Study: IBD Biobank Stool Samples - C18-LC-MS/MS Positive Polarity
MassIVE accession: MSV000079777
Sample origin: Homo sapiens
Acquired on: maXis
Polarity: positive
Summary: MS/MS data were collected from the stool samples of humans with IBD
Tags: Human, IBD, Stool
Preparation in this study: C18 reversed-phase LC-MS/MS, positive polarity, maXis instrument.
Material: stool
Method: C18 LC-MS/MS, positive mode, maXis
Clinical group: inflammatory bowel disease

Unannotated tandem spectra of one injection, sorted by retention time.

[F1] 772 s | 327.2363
105.0693:6 126.9762:6 186.2230:11 194.8728:9 199.9069:6 218.8913:6 230.1400:6 233.8733:6 233.9037:8 234.1103:6 234.9146:7 243.2242:7 243.8849:7 261.8986:8 307.2327:5 325.2201:12 325.2689:6 327.2351:100

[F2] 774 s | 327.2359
117.9629:6 121.0310:6 124.0865:5 139.0266:7 143.0039:6 161.0997:7 186.1873:5 193.8913:6 215.8961:14 233.9027:15 235.9006:8 245.8837:7 256.2721:6 261.8993:5 263.8886:5 279.9115:7 325.2222:12 327.2359:100

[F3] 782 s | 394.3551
106.0673:1 107.0696:1 134.0993:13 149.0264:1 158.9960:1 175.0078:1 183.0869:1 189.0095:1 201.0308:1 213.0485:1 255.2522:1 281.2307:1 322.2585:3 323.2667:7 324.2703:2 344.1017:1 349.2413:1 394.3553:100

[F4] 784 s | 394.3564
133.0938:1 134.0998:19 135.1028:2 322.2583:4 323.2672:4 324.2704:1 394.3562:100

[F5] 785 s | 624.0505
264.2753:3 393.9811:3 413.9880:2 415.9844:2 455.9998:3 476.0046:3 478.0017:6 540.0199:14 558.0306:5 622.0467:100 624.0487:3

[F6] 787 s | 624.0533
264.2782:3 393.9832:4 413.9867:3 415.9839:3 456.0011:3 476.0079:3 478.0046:5 540.0240:15 541.0266:2 558.0358:4 622.0507:100 624.0526:3

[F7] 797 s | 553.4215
44.9655:10 107.0918:13 121.1099:9 163.0416:9 262.2628:17 263.2106:14 265.2610:10 281.2238:11 282.8295:10 313.1999:100 314.2031:21 331.1406:15 350.2956:11 417.3065:10 550.6600:14 551.3822:15 551.6706:16 553.4201:91

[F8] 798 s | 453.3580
116.9865:7 118.9837:10 138.9842:7 151.1243:7 187.0465:100 188.0459:13 189.0158:7 189.0550:10 191.0280:8 205.0603:18 259.0821:7 301.1477:8 302.1558:8 339.2437:7 357.2068:7 413.2890:15 414.9771:7 453.3528:16

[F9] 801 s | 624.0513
331.9620:2 393.9822:3 413.9861:4 415.9858:3 456.0006:3 476.0087:4 478.0013:6 540.0222:13 558.0347:4 622.0485:100 624.0500:3

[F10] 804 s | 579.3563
177.0198:13 190.9005:12 192.8928:12 199.0955:12 212.8787:12 247.0187:14 248.0288:12 265.0435:12 266.1482:11 275.9458:14 282.2686:15 291.0319:14 303.1566:14 325.1734:13 414.1708:12 445.1208:15 577.4901:14 579.3561:100

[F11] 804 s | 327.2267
98.9598:7 115.9627:9 174.9887:16 186.2179:10 215.8886:20 216.8841:6 230.8791:9 231.8646:10 233.8968:7 238.8782:16 243.8800:9 261.8935:14 263.0329:6 263.8911:11 267.1755:6 281.9009:7 325.2094:21 327.2267:100

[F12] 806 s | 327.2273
115.9632:10 118.9571:7 186.2221:7 192.8718:7 202.8633:9 212.8704:10 215.8906:8 217.8814:17 222.8624:7 230.8730:7 233.8997:15 238.8846:7 239.8815:7 245.8819:10 261.8916:9 283.1926:7 325.2104:8 327.2280:100

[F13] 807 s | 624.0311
331.9505:2 393.9687:4 413.9737:2 415.9673:4 455.9847:3 475.9911:4 477.9872:6 540.0027:11 541.0066:2 558.0137:6 622.0264:100 624.0308:3

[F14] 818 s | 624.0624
351.9713:2 393.9841:5 413.9893:2 415.9893:3 456.0037:5 458.0046:2 476.0089:5 478.0075:7 540.0255:17 541.0252:4 558.0380:5 622.0526:100 624.0571:2

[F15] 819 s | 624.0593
331.9696:3 393.9868:2 413.9932:3 456.0036:5 476.0107:4 478.0053:7 540.0268:13 541.0235:3 558.0383:5 622.0533:100 624.0540:2

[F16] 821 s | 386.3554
109.0816:10 120.0855:11 157.1030:10 161.1046:10 184.8984:11 190.9146:11 199.0216:13 201.1304:10 201.9544:11 240.1096:11 262.1483:11 269.1984:10 344.2424:11 347.1584:10 370.3861:13 371.3262:10 384.3369:11 386.3550:100

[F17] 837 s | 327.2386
109.0704:7 115.9682:7 158.9671:7 186.2278:11 190.9133:7 210.8868:9 215.8960:11 217.8919:7 220.8725:7 221.8998:7 230.8968:8 232.8611:7 233.9087:12 235.9046:9 251.9153:8 261.9030:8 284.3040:7 327.2387:100

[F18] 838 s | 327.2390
98.9627:10 128.9671:10 192.8791:10 210.8889:12 215.8956:14 217.8918:12 220.8759:11 222.8689:13 230.8737:10 232.8664:11 233.9104:12 238.8863:9 240.8778:12 245.8882:10 263.9030:11 279.9069:9 325.2233:18 327.2388:100

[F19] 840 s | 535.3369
187.0736:13 208.8858:13 236.9638:13 317.8217:13 318.8032:19 319.8164:20 354.8343:17 360.8242:13 379.8095:21 381.8064:20 397.8161:16 406.7974:18 408.8029:26 424.8280:13 426.8060:24 445.0475:14 449.2340:13 535.3385:100

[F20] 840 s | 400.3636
115.9664:10 115.9921:11 158.9657:10 185.9497:10 207.0464:12 217.1958:11 233.1523:10 243.0822:11 270.9960:10 284.2642:15 289.1074:13 290.9411:12 297.1206:10 303.7322:10 311.9540:10 327.9620:10 355.2014:11 400.3671:100

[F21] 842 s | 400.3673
115.0093:7 117.9648:8 158.9956:10 161.9746:7 171.0020:7 172.1341:8 175.0284:7 179.0166:8 189.0114:7 193.1281:7 203.0329:7 223.0911:9 229.9268:8 233.0797:7 254.9258:7 306.1339:7 314.2559:9 400.3669:100

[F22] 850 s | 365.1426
55.9571:11 123.1174:12 158.9669:26 159.1227:24 163.0025:10 176.1470:14 213.0922:13 231.0996:20 252.1637:11 271.0893:12 303.1521:13 318.1601:15 323.2020:12 327.2044:15 327.2349:100 345.2818:11 349.0224:13 365.1404:23

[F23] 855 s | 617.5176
204.0853:24 207.9799:24 239.1288:30 321.2415:45 343.2272:24 345.2053:25 354.9867:30 381.3024:26 393.9775:34 415.9709:39 433.9818:29 435.0757:30 446.2625:27 477.9949:28 540.0143:58 555.0469:24 558.0151:43 617.5169:100

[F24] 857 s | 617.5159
191.1049:20 209.1161:18 224.9799:18 226.9535:22 253.9707:22 291.0009:29 291.2281:19 293.0321:18 319.2202:18 321.2463:79 322.2518:21 365.1363:22 413.9758:18 449.0835:22 540.0151:47 558.0220:29 615.9506:19 617.5178:100

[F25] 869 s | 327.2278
95.0738:9 115.9652:15 128.9629:9 186.2219:13 192.8714:8 202.8687:9 210.8798:9 215.8859:9 220.8670:10 230.8680:10 233.8999:19 235.8949:15 240.8733:11 251.9057:10 261.8928:8 263.8838:10 325.2144:11 327.2290:100

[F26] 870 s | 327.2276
115.9643:12 118.9648:10 174.8722:8 192.8730:17 202.8692:9 204.8568:8 204.8777:9 215.8880:29 217.8820:9 233.9020:9 235.8933:10 238.8785:22 240.8714:14 243.8837:10 244.8845:11 245.8803:14 325.2133:19 327.2271:100

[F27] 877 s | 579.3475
190.8960:13 218.1714:12 253.1313:11 299.2084:11 324.2580:12 327.2285:24 337.2754:15 343.2188:15 344.2249:12 373.2382:11 412.1427:17 443.1527:13 491.1737:14 533.4106:15 538.3018:15 576.4107:11 577.4085:12 579.3484:100

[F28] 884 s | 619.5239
186.9616:10 290.9297:8 321.2410:10 323.2533:40 324.2631:14 331.9603:9 393.9685:12 415.9644:10 455.9862:12 457.9716:9 475.9842:9 477.9907:18 540.0085:20 558.0239:7 590.6470:7 617.4353:7 617.5057:10 619.5245:100

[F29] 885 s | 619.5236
323.2544:56 324.2576:9 329.9536:6 331.9482:7 333.9494:6 354.9429:6 373.9796:7 391.9785:6 393.9680:8 413.9771:7 415.9675:13 455.9826:9 457.9783:6 475.9919:5 477.9873:12 540.0020:38 558.0114:8 619.5235:100

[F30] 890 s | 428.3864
106.0734:7 142.9883:7 143.1072:6 157.0992:6 158.9625:8 170.9890:6 171.0280:6 190.9015:6 190.9729:7 195.0628:6 201.0406:7 223.2061:7 261.0737:6 271.1671:7 272.2029:7 273.2468:7 281.0929:6 428.3855:100

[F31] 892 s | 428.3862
102.9522:12 111.0416:9 139.0723:8 149.0943:7 155.0183:10 158.9633:7 165.0886:9 177.0063:9 225.0452:9 293.2048:8 295.0968:9 301.1406:9 309.2663:8 343.2264:12 354.7822:8 383.1945:7 404.2883:9 428.3870:100

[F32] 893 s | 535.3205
203.1060:13 220.8661:12 258.9645:13 289.7789:11 291.7971:19 314.8103:12 318.7977:13 325.2260:12 336.8000:19 337.1111:12 379.8077:14 381.7965:25 399.2639:11 421.2485:12 424.7972:17 445.2222:12 453.7885:12 535.3220:100

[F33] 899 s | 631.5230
107.9631:9 158.9592:14 185.0828:14 211.0951:12 225.0748:14 226.9664:11 251.0009:10 277.1011:10 321.2383:46 322.2401:9 328.2229:9 340.1873:9 364.9589:11 371.0867:9 461.1898:9 629.4223:8 629.5270:11 631.5254:100

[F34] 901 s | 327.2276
115.9657:16 192.8710:15 194.8688:9 210.8881:13 215.8881:29 220.8660:21 222.8708:11 230.8647:13 232.8598:9 233.8981:9 234.8985:13 235.8935:11 243.8816:16 253.9035:10 256.8965:9 261.8956:17 325.2081:14 327.2271:100

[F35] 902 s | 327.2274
98.9579:10 115.9633:15 158.9582:9 185.8761:9 192.8707:19 203.8659:9 215.8894:20 217.8808:9 220.8686:14 222.8670:9 228.8955:13 233.8995:13 238.8748:9 243.8857:15 245.8813:15 251.9101:14 325.2125:23 327.2265:100

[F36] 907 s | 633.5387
185.8924:9 215.0442:7 224.9796:8 229.0797:7 272.1668:7 284.8143:7 300.1273:9 321.1801:8 321.2356:19 323.2550:24 324.2527:7 327.2610:9 333.2809:7 472.0811:10 519.1972:8 605.9335:10 631.5223:17 633.5387:100

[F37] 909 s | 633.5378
158.9628:8 191.9025:4 221.0671:4 261.3178:4 278.2872:5 306.1699:4 307.1201:4 323.2541:39 323.3004:4 324.2578:11 333.2683:5 333.3009:5 357.1635:4 393.7820:4 463.2090:4 631.4261:4 631.5189:4 633.5386:100

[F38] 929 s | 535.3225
141.0462:10 158.9579:13 169.0274:10 190.8771:11 227.0778:10 256.1006:10 280.8568:11 291.8046:12 333.2834:11 371.2179:10 381.8033:14 399.2806:11 408.7867:15 410.2137:10 426.7990:13 436.1641:10 532.3808:16 535.3196:100

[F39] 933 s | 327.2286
117.9574:8 158.9711:10 160.8487:8 194.8706:10 202.8759:12 215.8884:21 217.8838:10 220.8689:18 233.8993:24 236.8926:8 238.8790:10 243.8842:31 245.8792:12 251.9117:9 261.8918:17 279.9104:8 325.2121:15 327.2278:100

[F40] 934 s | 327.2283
161.9371:10 192.8705:26 194.8713:10 202.8669:22 209.1048:10 210.8834:13 212.8792:9 215.8891:13 215.9345:13 217.8813:17 220.8730:14 233.8990:29 240.8735:23 243.8849:19 251.9106:11 262.8939:17 325.2153:13 327.2282:100

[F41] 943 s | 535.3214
126.9756:10 172.8610:8 244.0564:9 259.1223:11 305.8059:9 318.7952:11 323.1578:9 338.7970:8 363.7831:16 381.8097:12 382.8073:9 399.0709:9 408.7813:9 425.7909:9 527.2513:9 533.3439:10 533.7341:9 535.3218:100

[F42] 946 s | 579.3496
180.9747:8 220.0201:8 246.1446:7 273.1854:10 277.2116:7 315.0939:8 318.2775:9 327.2515:9 343.2227:21 370.1548:9 373.2291:21 381.2119:8 413.1466:9 430.1870:9 443.3471:9 453.2118:8 454.2195:7 579.3492:100

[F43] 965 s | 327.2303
117.9564:8 126.9737:11 133.8880:8 158.9641:11 186.2353:7 194.8693:7 210.8888:9 215.8919:10 217.8832:8 220.8672:11 235.8928:11 244.8802:11 251.0721:8 261.8994:7 263.8921:10 271.1628:8 325.2115:23 327.2309:100

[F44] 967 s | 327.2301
115.9657:7 123.1151:6 143.0844:6 158.9636:7 186.2220:12 192.8992:7 215.8923:6 228.8960:8 231.8890:6 232.8604:6 233.9042:13 235.8987:8 240.8711:6 241.2364:6 243.8826:7 325.2146:11 325.2741:6 327.2295:100

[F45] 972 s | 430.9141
90.9768:8 158.9639:100 159.9683:6 176.9720:8 184.8880:14 190.1373:8 202.0578:8 213.8201:8 226.9512:58 248.1577:9 294.0547:6 294.9398:14 315.2464:7 319.6948:7 351.9259:8 365.2540:7 387.3578:7 429.3227:7

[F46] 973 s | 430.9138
90.9756:11 134.0672:14 142.1679:13 158.9637:100 174.9058:12 201.7666:14 222.8808:12 226.9488:50 250.8784:11 252.8787:19 279.1316:14 294.9344:12 296.8424:12 329.7955:10 357.2706:12 373.2326:10 416.1303:11 428.2233:16

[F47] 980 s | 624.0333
331.9525:2 393.9723:3 455.9846:3 475.9934:3 477.9875:7 540.0059:13 541.0085:2 558.0155:5 622.0296:100 624.0346:3

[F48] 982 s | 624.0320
393.9696:5 413.9754:2 455.9858:3 475.9928:3 477.9881:5 540.0054:15 541.0098:2 558.0148:4 622.0291:100 624.0317:2

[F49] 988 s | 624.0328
393.9695:3 455.9858:3 475.9920:2 477.9886:4 540.0049:12 558.0136:4 622.0296:100 624.0315:2

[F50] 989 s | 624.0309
331.9529:2 393.9706:4 413.9757:3 455.9860:2 475.9924:3 477.9876:5 540.0053:12 558.0153:4 622.0292:100 624.0339:2

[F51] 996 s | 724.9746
230.8827:16 231.8896:11 361.8034:12 562.0063:14 564.0989:13 622.0179:15 638.6081:11 638.9547:11 658.6241:11 666.7704:12 681.9281:12 683.9446:26 701.9563:100 702.9614:17 703.9631:36 704.9548:17 711.9622:23 713.9495:15

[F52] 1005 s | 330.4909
146.8795:10 156.8858:11 172.8613:45 190.8713:100 191.8725:15 200.8700:26 202.8716:18 203.8744:23 208.8826:53 209.8830:13 218.8689:13 220.8812:16 226.8930:77 236.8751:12 246.8602:42 254.8842:10 264.8733:30 282.8848:20

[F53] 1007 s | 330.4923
146.8786:15 156.8692:15 170.8670:19 172.8600:71 174.9003:18 180.8888:16 190.8713:100 192.9097:25 200.8671:24 208.8827:72 218.8664:29 220.8831:16 226.8916:63 227.8948:23 246.8611:33 254.8817:17 264.8744:20 282.8827:16

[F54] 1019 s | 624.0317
393.9699:3 415.9704:2 455.9862:2 475.9926:3 477.9876:5 540.0047:12 558.0156:4 622.0292:100 624.0322:2

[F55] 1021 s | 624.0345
331.9524:2 393.9700:3 455.9866:2 475.9934:3 477.9888:6 540.0056:12 558.0155:4 622.0307:100 624.0336:2
